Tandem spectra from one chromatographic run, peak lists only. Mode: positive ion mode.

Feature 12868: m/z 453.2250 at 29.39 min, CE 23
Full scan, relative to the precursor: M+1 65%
strong (>30%): 453.224
medium (5-30%): 54.639 64.144 68.840 76.614 82.204 83.550 93.720 96.630 123.402 127.384 130.179 131.540 183.938 185.755 196.746 310.549 338.893

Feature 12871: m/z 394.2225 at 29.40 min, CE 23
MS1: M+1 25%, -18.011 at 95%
strong (>30%): 228.966
medium (5-30%): 60.073 81.873 183.864 199.240

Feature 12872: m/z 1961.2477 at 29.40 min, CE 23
strong (>30%): 228.963
medium (5-30%): 168.845 185.919 187.755 299.555 321.565 544.910 598.732 614.380 716.384 799.095 1881.730

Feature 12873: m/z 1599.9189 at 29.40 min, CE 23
strong (>30%): 203.097 344.858 461.611 603.902 614.571 1016.959

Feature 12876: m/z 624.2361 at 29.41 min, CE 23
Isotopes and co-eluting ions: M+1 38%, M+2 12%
strong (>30%): 88.978 98.006 123.951 228.964 282.281 361.828

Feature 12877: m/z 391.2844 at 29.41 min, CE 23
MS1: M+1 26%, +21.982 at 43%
strong (>30%): 86.870 99.022 125.106 202.090 283.251 377.760

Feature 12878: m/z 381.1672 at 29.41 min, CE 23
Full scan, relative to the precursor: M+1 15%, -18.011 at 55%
strong (>30%): 381.167
medium (5-30%): 57.925 177.194 182.954 204.024 262.065 281.312

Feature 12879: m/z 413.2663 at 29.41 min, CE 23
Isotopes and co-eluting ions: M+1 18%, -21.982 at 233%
strong (>30%): 413.266
medium (5-30%): 52.915 53.055 89.080 163.851 228.967

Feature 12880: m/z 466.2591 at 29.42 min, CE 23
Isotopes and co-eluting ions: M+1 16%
strong (>30%): 81.909 111.854 123.953 165.216 183.170

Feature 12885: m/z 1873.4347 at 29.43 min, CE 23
strong (>30%): 181.436 228.967 261.996 284.676 437.280 527.776 615.679 664.044 976.471 1132.196 1762.480

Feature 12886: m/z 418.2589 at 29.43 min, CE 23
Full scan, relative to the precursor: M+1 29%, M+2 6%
strong (>30%): 57.977 74.956 101.861 202.090 223.102 228.983 298.014 397.884

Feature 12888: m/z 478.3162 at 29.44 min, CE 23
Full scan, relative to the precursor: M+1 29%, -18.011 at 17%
strong (>30%): 52.988 202.012 228.972 383.896
medium (5-30%): 121.133

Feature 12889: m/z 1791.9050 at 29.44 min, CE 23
strong (>30%): 154.748 203.927 262.892 274.322 423.606 435.993 847.711 878.114 1193.227 1210.682

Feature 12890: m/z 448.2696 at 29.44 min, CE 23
strong (>30%): 51.497 53.715 68.157 73.687 80.660 106.842 106.893

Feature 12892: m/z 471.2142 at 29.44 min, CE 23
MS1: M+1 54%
strong (>30%): 471.213
medium (5-30%): 279.184 282.931 403.888

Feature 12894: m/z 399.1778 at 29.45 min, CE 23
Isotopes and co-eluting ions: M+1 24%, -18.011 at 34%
strong (>30%): 399.177
weak (<5%): 117.915 185.805 233.907

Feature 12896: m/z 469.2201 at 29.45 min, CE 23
strong (>30%): 88.978 469.220
medium (5-30%): 51.032 81.045 83.037 103.065 121.000 124.088 134.180 144.127 293.763

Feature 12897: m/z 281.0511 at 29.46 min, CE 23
strong (>30%): 51.015 53.899 119.946 153.180 168.942 173.033 281.052

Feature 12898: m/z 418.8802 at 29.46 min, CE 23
strong (>30%): 52.956 54.006 57.063 71.043 73.989 80.926 122.051 189.786

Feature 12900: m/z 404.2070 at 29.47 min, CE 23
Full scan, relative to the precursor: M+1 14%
strong (>30%): 68.893 104.120 124.964 126.860 356.145 368.085

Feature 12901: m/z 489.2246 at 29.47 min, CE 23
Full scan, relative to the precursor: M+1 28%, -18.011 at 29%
strong (>30%): 489.225
medium (5-30%): 198.082 221.821 259.305 260.289 271.138 410.150 446.693
weak (<5%): 183.171 279.119

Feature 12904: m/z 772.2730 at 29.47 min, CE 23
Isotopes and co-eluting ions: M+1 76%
strong (>30%): 80.948 97.877 101.094 186.831 189.827 190.025 202.089 240.969 272.325 313.811 334.954 413.870

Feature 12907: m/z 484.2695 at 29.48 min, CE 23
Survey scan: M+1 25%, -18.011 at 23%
strong (>30%): 99.887 107.994 154.886 205.095 206.061 420.118 484.276

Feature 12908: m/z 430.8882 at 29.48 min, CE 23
strong (>30%): 123.916 156.917 361.025 393.423

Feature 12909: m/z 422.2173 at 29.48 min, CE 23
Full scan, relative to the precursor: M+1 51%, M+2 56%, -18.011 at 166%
strong (>30%): 88.978 228.967
medium (5-30%): 58.050 128.164 137.172 301.856 362.710

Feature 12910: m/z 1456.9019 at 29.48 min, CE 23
strong (>30%): 202.078 733.561 1262.159
medium (5-30%): 321.756

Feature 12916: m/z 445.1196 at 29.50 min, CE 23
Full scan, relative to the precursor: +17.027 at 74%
strong (>30%): 202.078
medium (5-30%): 54.898 194.222 207.945 307.332 328.212 394.900 423.514

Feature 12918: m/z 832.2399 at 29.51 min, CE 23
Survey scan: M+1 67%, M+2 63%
strong (>30%): 202.078 355.070
medium (5-30%): 137.873 203.085 221.085 228.965 239.095 281.050 299.062 320.707 398.008 415.037 429.088 442.915 500.893 516.041 575.190 594.083 653.151

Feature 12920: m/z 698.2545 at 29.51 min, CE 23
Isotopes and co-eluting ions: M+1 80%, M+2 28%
strong (>30%): 202.078 228.966
medium (5-30%): 88.978 95.900 281.030 386.957 563.384

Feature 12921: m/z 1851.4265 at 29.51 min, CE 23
strong (>30%): 202.078
medium (5-30%): 155.049 179.477 345.762 371.388 382.259 769.312 836.304 1066.417 1271.495 1554.303 1651.405 1748.787

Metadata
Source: Homo sapiens
MS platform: Thermo Orbitrap Exploris 240
Run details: time: 72 hours post infection; strain: HFF-hTERT fibroblasts; treatment: HCMV infection (TB40/E-GFP); material: cultured fibroblast cells; chromatography: Reversed phase; Phenomenex Kinetex C18 (100 x 2.1mm,2.6um)
Study: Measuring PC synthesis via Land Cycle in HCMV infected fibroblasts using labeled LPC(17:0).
